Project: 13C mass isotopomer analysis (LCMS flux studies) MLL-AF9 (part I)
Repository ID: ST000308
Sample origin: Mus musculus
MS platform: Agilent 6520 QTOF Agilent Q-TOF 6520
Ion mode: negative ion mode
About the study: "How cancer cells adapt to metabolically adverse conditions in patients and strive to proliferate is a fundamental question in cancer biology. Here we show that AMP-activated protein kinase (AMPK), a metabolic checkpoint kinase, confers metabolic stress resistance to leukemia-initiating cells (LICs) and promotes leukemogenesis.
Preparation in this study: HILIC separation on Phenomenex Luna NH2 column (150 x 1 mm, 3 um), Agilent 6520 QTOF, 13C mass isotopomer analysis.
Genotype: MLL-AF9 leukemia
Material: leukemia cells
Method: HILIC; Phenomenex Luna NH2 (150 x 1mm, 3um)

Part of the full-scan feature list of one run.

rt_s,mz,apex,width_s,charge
808,274.051,2.8e3,31,-
809,470.252,2.3e3,31,-
809,388.131,2.3e3,42,-
811,444.235,1.3e3,38,-
811,261.054,1.3e3,25,-
812,306.077,3.0e3,23,-
812,271.101,2.7e3,12,-
812,271.151,1.6e3,7,-
813,207.068,1.6e3,34,-
813,579.077,1.4e3,51,-
815,234.921,2.9e3,19,-
815,255.232,2.7e3,26,-
815,575.499,1.4e3,31,-
816,338.894,1.7e3,13,-
817,635.223,3.3e3,52,-
819,249.032,4.2e3,8,-
819,440.871,1.4e3,39,-
820,489.274,1.3e3,37,-
821,195.033,1.6e3,33,-
821,195.810,1.3e3,24,-
822,331.918,2.2e3,49,-
822,356.992,1.3e3,51,-
823,364.888,1.3e3,40,-
824,259.920,4.8e3,27,-
824,503.269,1.5e3,35,-
825,174.953,2.5e3,31,-
826,174.957,2.3e3,8,-
826,173.956,1.8e3,24,-
827,288.909,3.4e3,47,-
827,311.910,2.4e3,26,-
827,271.155,1.4e3,29,-
827,287.910,1.3e3,15,-
827,318.888,1.3e3,22,-
828,465.147,1.8e3,35,-
829,249.030,4.1e3,29,-
829,260.918,4.0e3,56,1
829,270.937,1.5e3,10,-
829,712.880,1.4e3,8,1
830,132.885,3.7e3,32,-
830,694.892,1.5e3,10,1
831,173.955,2.1e3,5,-
831,174.987,1.5e3,50,-
832,378.133,4.1e3,9,1
832,234.922,3.6e3,35,-
832,337.897,2.5e3,41,-
832,292.890,2.0e3,21,-
832,329.921,2.0e3,58,-
832,196.903,1.8e3,44,-
832,311.183,1.7e3,20,-
832,310.902,1.3e3,36,-
833,253.048,1.5e3,7,-
833,396.864,1.4e3,39,-
834,332.915,3.6e3,59,-
834,136.935,3.5e3,54,1
834,159.843,3.0e3,36,-
834,255.230,2.6e3,17,-
834,501.261,1.8e3,94,-
834,155.944,1.2e3,27,-
835,233.923,3.2e3,54,-
837,618.234,2.6e3,161,-
837,209.932,1.8e3,49,-
837,155.945,1.3e3,18,-
838,1086.029,1.7e3,24,2
839,146.865,4.3e3,75,-
839,292.891,2.2e3,15,-
839,174.955,2.1e3,5,-
840,487.278,2.6e3,81,-
841,343.090,2.4e3,8,-
841,338.896,1.9e3,32,-
841,670.223,1.8e3,115,-
842,634.245,4.5e3,121,-
842,159.845,2.6e3,17,-
842,343.094,2.2e3,12,-
842,617.238,2.1e3,104,-
842,287.910,1.4e3,17,-
842,905.471,1.3e3,31,-
842,156.945,1.2e3,39,-
843,314.905,4.2e3,54,-
843,148.862,1.7e3,75,-
844,904.968,2.9e3,31,1
844,161.840,2.8e3,42,-
844,311.909,2.6e3,15,-
844,429.055,2.5e3,8,-
844,1087.032,1.8e3,22,-
845,198.953,2.4e3,45,-
845,173.957,1.9e3,17,-
845,489.272,1.5e3,43,-
847,672.222,1.3e3,60,-
848,259.920,5.0e3,26,-
848,144.868,4.4e3,74,-
848,276.931,3.5e3,62,-
848,335.901,2.4e3,43,-
848,174.955,2.1e3,9,-
848,209.935,1.7e3,12,-
848,380.905,1.7e3,41,-
848,270.939,1.6e3,28,-
848,423.098,1.3e3,14,-
849,345.091,2.9e3,12,-
849,636.234,2.8e3,73,-
850,390.128,1.3e3,20,-
851,248.044,1.3e3,44,-
852,503.007,2.0e3,7,-
852,515.279,1.9e3,23,-
852,502.252,1.4e3,61,-
852,518.979,1.2e3,8,-
852,276.049,1.2e3,30,-
853,345.088,3.6e3,17,-
853,311.096,3.2e3,8,-
853,271.151,2.4e3,8,-
853,195.032,2.1e3,21,-
853,329.094,1.9e3,19,-
855,126.904,1.2e3,55,-
856,171.076,4.6e3,16,-
856,347.092,2.2e3,18,-
856,197.807,1.8e3,77,-
856,956.975,1.7e3,62,-
856,595.317,1.3e3,10,-
857,132.029,2.4e3,15,-
857,246.022,1.4e3,7,-
858,239.032,4.0e3,7,-
858,78.959,3.3e3,15,-
858,260.088,2.4e3,6,-
858,122.984,1.5e3,17,-
858,326.038,1.2e3,17,-
859,171.006,3.1e3,9,-
859,388.131,2.6e3,28,-
859,207.068,1.7e3,57,-
859,389.119,1.5e3,7,-
859,513.292,1.4e3,71,-
859,401.094,1.4e3,5,-
861,327.032,2.4e3,10,-
861,374.146,1.3e3,10,-
861,330.082,1.2e3,10,-
862,644.313,5.2e3,9,2
862,371.242,1.7e3,7,-
862,261.056,1.7e3,16,-
863,469.287,3.6e3,6,-
863,274.051,2.9e3,35,-
863,331.103,2.4e3,68,-
864,630.298,3.6e3,7,2
864,470.256,2.7e3,49,-
864,503.268,1.8e3,13,-
864,529.285,1.6e3,78,1
864,304.062,1.5e3,38,-
864,372.134,1.4e3,72,-
864,517.267,1.4e3,15,-
864,762.842,1.4e3,5,2
864,167.995,1.3e3,5,-
864,471.274,1.3e3,11,-
865,435.249,2.5e3,10,-
865,465.158,1.6e3,10,-
866,727.280,2.6e3,6,-
866,343.210,2.2e3,6,-
866,930.412,1.9e3,7,1
866,197.805,1.8e3,9,-
867,223.205,3.9e3,7,-
867,623.251,1.7e3,5,-
867,356.056,1.3e3,5,-
867,621.291,1.3e3,8,2
867,677.333,1.2e3,10,-
868,320.090,2.0e3,8,-
868,776.382,1.7e3,6,1
868,819.336,1.3e3,8,-
869,437.265,4.0e3,11,1
869,859.370,3.5e3,7,1
869,689.317,2.1e3,7,2
869,919.418,1.9e3,8,1
869,631.313,1.4e3,4,-
869,716.332,1.4e3,9,1
869,505.263,1.2e3,7,-
869,421.270,1.2e3,5,-
870,364.023,3.3e3,18,-
870,127.051,2.9e3,15,-
870,702.339,2.6e3,7,1
870,511.125,2.1e3,12,-
870,171.080,1.5e3,6,-
870,282.093,1.2e3,5,-
871,640.139,5.2e3,8,1
871,153.066,3.6e3,15,-
871,913.394,2.4e3,8,1
871,315.180,2.1e3,10,-
871,181.061,2.0e3,16,-
871,489.142,1.8e3,10,-
871,411.684,1.7e3,8,-
871,473.239,1.7e3,11,-
871,818.208,1.6e3,12,1
871,958.191,1.5e3,9,1
871,255.080,1.5e3,5,-
871,429.224,1.2e3,11,-
872,210.087,5.7e3,13,-
872,796.226,5.6e3,9,1
872,145.061,3.4e3,15,-
872,179.046,3.3e3,9,-
872,99.055,1.6e3,15,-
872,197.808,1.4e3,6,-
872,424.290,1.3e3,14,-
872,600.273,1.3e3,4,-
872,345.081,1.3e3,6,-
872,714.331,1.2e3,9,-
873,155.081,4.7e3,14,-
